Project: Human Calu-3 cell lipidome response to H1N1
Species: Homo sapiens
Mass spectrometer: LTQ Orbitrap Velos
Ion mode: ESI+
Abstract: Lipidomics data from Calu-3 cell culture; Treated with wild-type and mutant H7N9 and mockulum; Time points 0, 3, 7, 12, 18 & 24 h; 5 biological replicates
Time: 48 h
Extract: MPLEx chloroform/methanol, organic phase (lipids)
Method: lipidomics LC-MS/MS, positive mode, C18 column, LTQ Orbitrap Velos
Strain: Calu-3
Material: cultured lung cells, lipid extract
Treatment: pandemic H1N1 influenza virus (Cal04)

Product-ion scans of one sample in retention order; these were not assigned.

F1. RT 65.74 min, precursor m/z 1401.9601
755.5175 100
754.4819 21
753.6285 20
1342.0463 19
1341.2329 9
1384.3726 8
850.4691 8
1383.4042 7
1330.5999 6
577.6142 6
825.8789 6
875.6506 6
1287.9596 6
843.5813 6
1385.6714 5
707.3322 5
854.1138 5
943.8923 5
826.7797 5
1120.4091 4
1342.9095 4
852.6481 4
1121.4552 4
1159.7766 4
1305.2249 4

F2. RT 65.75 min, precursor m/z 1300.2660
1282.3887 100
1240.2974 68
1215.9961 55
1268.9514 41
467.7105 38
1283.3838 38
893.7358 35
971.8740 32
850.8729 32
949.3015 31
1131.7572 30
1159.0039 28
970.7440 24
867.0682 24
992.5634 22
1119.0856 22
658.5465 21
1119.7550 20
1181.9746 20
1264.1508 20
1016.2322 19
1166.1641 19
776.8829 18
656.5977 15
1080.7438 15
1023.7382 15
1043.9359 15
796.7866 14

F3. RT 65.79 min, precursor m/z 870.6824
870.6698 100
184.0289 57
814.4349 11
852.4281 10
843.5591 9
811.7557 8
492.5268 5
464.5073 4
544.5242 3
587.6843 3
589.6543 3
853.0557 2
565.6489 2

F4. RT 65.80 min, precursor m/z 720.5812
183.9980 100
594.4637 14
703.7059 13
685.6780 12
593.4551 8
580.4189 7
579.5779 7
702.7156 6

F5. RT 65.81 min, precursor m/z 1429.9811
1411.3408 100
1395.5225 77
1241.8113 72
1159.9863 69
1414.3302 59
1148.9703 54
1377.4698 51
1413.4479 50
1412.4615 47
1235.8269 45
950.0811 44
901.0023 43
584.2494 41
879.4767 40
1394.3322 38
1390.4292 37
641.9491 37
1380.0199 35
936.2430 35
819.6500 34
1384.1575 29
759.5231 29
1173.8429 29
529.9598 29
1146.0934 28
1370.5708 27
1124.7925 26
825.8762 26

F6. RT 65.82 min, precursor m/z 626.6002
608.5115 100
609.4583 80
585.0098 60
610.3336 53
596.2983 25
567.3281 24
595.5291 23
506.5205 23
211.9312 20
303.1765 20
136.0137 20
264.2288 20
361.0536 19
359.0284 19
539.4310 17
350.1330 17
553.2663 17
540.9883 16
203.1900 16
360.0954 15
267.8772 15
510.4313 15
460.4287 14
134.0025 13
271.0073 12
175.0817 12
570.4830 12
470.3068 12

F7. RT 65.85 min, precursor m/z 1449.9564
274.9652 100
575.4951 40
601.5104 36
256.9549 11
603.5244 7
573.4791 6
265.2490 6
95.0843 5
121.0995 4
135.1149 4

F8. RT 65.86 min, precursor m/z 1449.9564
875.5295 100
849.4927 89
601.5618 33
575.5298 31
877.5483 17
847.5253 17
573.5986 6
603.6173 6
857.5258 5
831.5654 4

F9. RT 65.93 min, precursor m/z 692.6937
183.9990 100
674.6234 47
404.2806 40
675.5511 40
403.2757 35
460.2650 32
459.1923 31
348.2361 23
347.2547 19
676.4955 6
461.3036 5
577.6562 5
437.4068 5
309.2492 5
632.6423 5
566.5181 5
505.5886 4
633.4882 4
634.6407 4

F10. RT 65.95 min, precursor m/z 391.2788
279.1933 100
148.9528 83
373.3131 31
113.1145 30
261.1472 29
294.2671 15
167.0692 11
331.2080 10
264.9781 7
305.2278 5
299.3745 4

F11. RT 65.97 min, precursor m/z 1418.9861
1401.3445 100
1394.3961 54
1370.4443 53
1383.6816 25
1337.5886 25
1376.1597 24
1382.4008 22
1334.3990 21
826.9639 19
1134.4852 17
1047.2208 16
1136.0492 15
630.3090 14
1051.2908 14
820.3638 14
1333.6605 13
1376.9960 13
427.0961 13
981.4661 12
1358.7350 11
825.0127 11
388.3294 11
892.7767 11
859.0372 10
866.6521 10
954.4603 10
1360.6255 10
1295.8911 9

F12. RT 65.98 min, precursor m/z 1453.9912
849.4919 100
851.5635 86
880.5226 84
1366.3501 82
1152.5933 75
1438.3380 74
1358.1555 65
1436.7045 64
865.4979 60
1346.7456 60
1397.3245 57
750.6257 55
853.6908 49
1409.2538 46
845.0490 45
1359.0170 44
878.7494 43
1420.3231 42
1075.7797 39
962.6420 39
382.3339 38
850.6639 38
1421.4668 36
1083.5468 35
1412.0779 35
1353.2391 33
739.6317 32
1435.9004 31

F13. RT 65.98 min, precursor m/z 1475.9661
274.9650 100
601.5099 26
256.9548 20
95.0843 16
176.9895 11
109.0997 9
194.9999 7
121.0995 6
135.1150 6
123.1153 5
93.0686 5
107.0841 5
265.2487 4
97.0998 4

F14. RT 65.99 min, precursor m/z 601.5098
95.0843 100
109.0997 63
601.5103 48
121.0995 43
135.1149 39
123.1152 36
97.0999 32
93.0687 28
107.0841 25
149.1303 23
265.2487 17
263.2332 16
137.1305 15
133.0993 14
163.1458 14
111.1153 13
161.1302 12
147.1147 11
175.1456 10
247.2385 10
119.0839 10
91.0531 9
151.1460 8
105.0685 8
153.1252 6
111.0790 6
97.0636 6
245.2229 5

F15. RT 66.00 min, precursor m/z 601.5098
319.2514 100
265.2840 77
263.2533 63
321.3223 28
149.1259 19
527.5822 19
135.0824 18
545.5087 15
583.5856 14
245.2308 14
191.2108 12
266.3061 10
177.2168 10
175.1415 10
235.0324 9
163.1590 9
584.7493 9
264.2705 8
203.2168 7
159.1376 7
273.2759 6
181.1013 6
205.1775 6
150.9928 6
415.3159 6
301.2862 6
193.2109 6
165.0449 5

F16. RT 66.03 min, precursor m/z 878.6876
183.9984 100
836.7653 27
820.6393 23
184.9321 17
738.7316 14
861.8145 11
597.4544 7
835.6918 6
860.8859 6
819.9293 5
756.7347 5

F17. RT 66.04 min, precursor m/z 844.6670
183.9901 100
593.4078 59
785.5076 41
591.3102 31
562.5410 30
798.8728 30
826.2426 28
617.5039 21
633.3724 18
615.5424 17
786.9771 17
520.6154 14
781.9786 14
827.1323 13
544.4243 12
560.6332 12
757.7942 12
761.6490 12
635.4047 11
517.3680 11
682.5778 10
590.3163 10
404.4740 10
378.2619 9
760.3680 8
518.3363 7
587.6843 6
638.8754 6

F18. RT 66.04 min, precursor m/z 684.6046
467.4023 100
439.3721 78
411.3412 30
95.0843 28
495.4336 26
109.0998 23
183.1715 20
359.0234 10
211.2023 10
123.1153 9
523.4637 9
341.0133 9
97.1000 7
137.1305 6
155.1406 6
355.0650 5
221.0812 5
149.0427 4

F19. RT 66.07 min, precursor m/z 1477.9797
274.9650 100
256.9550 18
95.0844 16
602.5155 13
176.9894 10
109.0997 9
275.9675 7
601.5106 6
123.1150 5
135.1149 5
276.9691 5
121.0998 5
1298.3615 5
93.0688 4
149.1293 4
107.0840 4
194.9985 4

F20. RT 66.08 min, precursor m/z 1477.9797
876.5153 100
875.5355 74
877.5105 35
602.5779 30
601.5970 27
874.5399 11
878.5059 11
603.5936 11
873.5348 7
858.5267 4

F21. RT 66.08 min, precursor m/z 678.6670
660.6564 100
284.2909 36
266.2805 20
312.3218 15
642.6453 9
294.3118 8
302.3011 5
95.0844 5

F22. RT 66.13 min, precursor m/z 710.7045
411.3412 100
465.3879 78
521.4485 72
439.3724 58
95.0844 55
493.4186 52
549.4802 41
710.7095 38
109.0998 36
155.1407 22
135.1147 17
265.2490 17
121.0992 14
127.1103 14
97.1000 13
183.1717 13
137.1302 12
211.2027 11
467.4016 10
123.1152 10
237.2192 9
111.1152 9
437.3567 9
567.7910 6
311.2882 5
660.6658 5
697.0688 5
439.5056 5

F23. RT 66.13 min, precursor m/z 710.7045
411.3559 100
521.4916 93
465.3974 75
439.3751 71
493.4718 65
549.5369 63
693.6777 37
692.7589 17
565.5844 9
437.4143 9
467.4590 8
652.7206 6
675.4606 5
466.1243 5
522.4554 4

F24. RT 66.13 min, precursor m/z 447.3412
149.0211 100

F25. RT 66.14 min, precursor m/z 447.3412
289.1688 100
141.0334 65
307.2616 29
429.4275 24
430.3821 7

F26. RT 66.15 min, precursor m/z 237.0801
195.0333 100
116.9665 51
237.0798 13
134.9768 7

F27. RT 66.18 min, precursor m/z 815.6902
183.9920 100
798.6678 23
185.0564 11
757.6445 8
610.3718 4

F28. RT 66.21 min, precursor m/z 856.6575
838.6045 100
715.8192 32
184.0334 30
600.5076 12
769.7136 8
488.3509 8
799.0955 7
817.3158 7
599.7078 7
797.8335 6
602.4339 6
769.0840 6
508.5241 4
574.4926 4

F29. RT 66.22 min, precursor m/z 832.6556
691.6910 100
690.7406 10
183.9783 8
689.6831 5

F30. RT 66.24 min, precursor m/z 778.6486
654.6925 100
184.0096 27
632.6440 10
760.6799 8
655.6791 8
718.6046 7
185.0403 7
720.6827 6
690.7383 5
761.8934 5
743.9058 5
630.6604 4
552.6594 4

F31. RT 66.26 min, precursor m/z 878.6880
184.0299 100
819.6865 28
835.6853 28
737.7081 19
818.7886 11
592.5267 5

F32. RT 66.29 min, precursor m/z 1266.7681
1211.9220 100
1250.1906 67
949.5190 50
1240.9886 39
824.7534 31
1154.3253 29
1206.2570 28
965.7147 27
576.6804 27
757.8033 26
1235.7373 26
1166.4148 26
1125.4976 25
1052.9126 25
435.8915 24
1072.5811 24
1233.2279 23
825.6333 23
1230.2498 23
593.6974 21
954.1555 21
1155.5603 21
976.7584 21
911.7040 21
1156.7545 20
1224.1692 20
1165.4902 20
1047.8025 19

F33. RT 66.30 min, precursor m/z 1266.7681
1210.8087 100
1249.2065 41
1209.7823 26
1207.3416 25
1248.5055 20
1231.2489 18
1154.7783 16
1179.0751 15
1206.2308 13
920.6360 12
593.6271 11
1155.8098 11
665.6478 11
1091.2113 10
1234.3599 9
325.2103 9
557.8602 9
956.7423 9
1098.8910 8
848.7555 8
1235.1407 8
906.0509 8
872.4888 8
1165.3110 8
675.3654 8
1224.3140 7
1110.1377 7
983.6189 7

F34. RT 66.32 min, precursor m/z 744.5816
183.9934 100
603.5679 66
726.5800 17
727.5575 7
504.4141 7
685.4905 6

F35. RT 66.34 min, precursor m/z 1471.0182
869.7649 100
1414.9714 53
1454.2644 48
1366.5837 40
898.2432 39
866.7087 31
829.9312 30
1382.9237 30
879.5658 28
1453.5330 26
852.8823 25
851.3783 23
573.6476 14
1363.5394 14
1446.3666 12
932.3301 10
877.3976 10
1336.1241 8
803.3264 7

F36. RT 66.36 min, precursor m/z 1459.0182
1313.0208 100
1441.3103 92
766.5511 59
1038.3052 59
1399.4828 58
1268.7529 55
602.7136 51
1422.8713 50
764.6956 45
715.9373 41
1428.2478 40
1203.2915 40
1301.0790 37
918.9115 36
781.0367 35
429.3622 35
1412.2556 35
601.9072 35
1444.2653 34
1177.2883 33
1398.8738 33
1414.9342 32
1284.3225 32
896.6411 31
899.7045 30
1391.4294 29
900.7115 29
742.6423 29

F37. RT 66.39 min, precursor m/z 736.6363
575.5654 100
437.3873 87
465.4402 82
719.7008 35
547.5355 14
439.4558 8
701.6212 7
493.5815 5

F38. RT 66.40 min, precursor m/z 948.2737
930.7770 100
931.7583 56
889.7926 33
888.9597 28
890.8197 26
490.5341 25
832.8933 18
639.7886 16
893.0081 15
825.6399 15
863.7106 13
702.8589 13
697.4717 13
644.8916 12
864.7769 12
492.5137 12
915.0107 11
886.7333 11
763.6439 11
502.6642 11
506.8045 11
764.6077 10
603.1868 10
874.5548 10
857.7126 10
465.4756 10
520.6686 10
755.5430 10

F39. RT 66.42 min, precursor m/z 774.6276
184.0227 100
731.6075 13
756.9031 11
510.4745 4

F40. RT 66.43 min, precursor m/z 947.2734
929.8066 100
928.9689 98
887.7302 54
665.5109 34
887.0417 32
911.0435 26
774.7565 25
900.6429 25
909.6119 24
930.7266 23
814.9972 19
888.9193 19
763.5605 17
760.7195 16
551.7031 15
441.4951 15
739.0076 13
568.5850 12
857.0400 12
813.6185 12
469.5183 11
916.7250 11
619.5741 11
689.7301 11
427.4381 11
666.4360 11
505.7844 11
455.4733 11

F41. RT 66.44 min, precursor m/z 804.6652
184.0143 100
185.0087 21
186.0930 10
663.6774 7

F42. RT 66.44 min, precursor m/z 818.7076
184.0851 100
800.9028 30
672.6976 19
185.1216 16
759.6338 15
566.2705 11
694.6866 11
551.3608 6
576.6460 6
695.5912 6
538.1530 6
430.3993 5
730.9362 5
635.9609 5
546.4532 5
353.1581 4
631.6418 4

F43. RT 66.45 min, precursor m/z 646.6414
264.2647 100
278.2802 18
282.2750 17
252.2651 12

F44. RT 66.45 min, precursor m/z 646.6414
441.3042 100
628.6799 96
264.2691 58
591.4557 36
616.7131 17
278.2971 11
347.3198 10
385.2868 9

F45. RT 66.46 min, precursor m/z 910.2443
184.0705 100
149.0426 99
221.0808 91
357.0624 91
361.0214 74
355.0648 62
356.0650 57
343.0106 55
359.0245 53
299.0567 51
225.0400 50
360.0237 48
287.0027 40
341.0126 38
301.0543 37
223.0775 37
222.0817 36
283.0447 34
342.0121 34
281.0471 33
239.0912 31
362.0215 30
358.0632 29
285.0047 27
151.0395 26
300.0576 23
282.0480 23
150.0417 22

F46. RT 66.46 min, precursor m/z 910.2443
431.0949 100
850.7052 68
430.1245 60
824.7062 58
357.1223 44
432.0883 42
429.1234 34
891.9329 34
433.0878 33
356.0012 32
343.1051 27
892.9948 24
849.7911 23
355.1773 20
851.6997 19
340.9662 18
281.0601 16
283.0208 14
359.1135 13
344.9897 8
873.6689 8
506.3027 8
602.5767 7
727.6210 7
357.9512 7
825.7213 6
657.3842 6
505.1730 6

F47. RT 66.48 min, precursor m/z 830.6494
184.0706 100
689.6336 24
185.0741 16
186.0749 5

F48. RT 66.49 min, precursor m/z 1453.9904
878.5603 100
850.5188 96
849.5247 72
877.5978 63
851.5283 52
879.5874 51
604.5969 32
576.5498 31
575.5646 31
603.6849 25
605.6008 14
876.6648 12
577.6323 11
852.6277 8
833.5746 7
875.5247 5
853.6530 5
602.9816 5
831.5088 4

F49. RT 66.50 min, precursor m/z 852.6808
809.6422 100
711.6888 43
793.7548 35
852.6913 26
183.9760 16
729.7692 7

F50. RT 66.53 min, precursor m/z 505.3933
108.0431 100
97.1001 29
95.0840 28
109.0997 25
123.1148 21
111.1153 20
111.9306 11
149.1294 11
354.6939 11
221.1197 10
180.7989 10
267.7179 10
279.0884 10
439.7788 10

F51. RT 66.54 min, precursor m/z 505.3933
487.3527 100
496.0401 34
281.1897 32
445.1890 26
477.5505 23
450.0319 23
417.0643 19
488.3056 15
396.1892 15
443.4679 14
365.1939 13
219.1665 10
272.9950 8
261.2093 7
459.3365 7
167.8437 7
191.2253 7
266.3208 6
201.1078 5
262.0347 5
407.4826 5
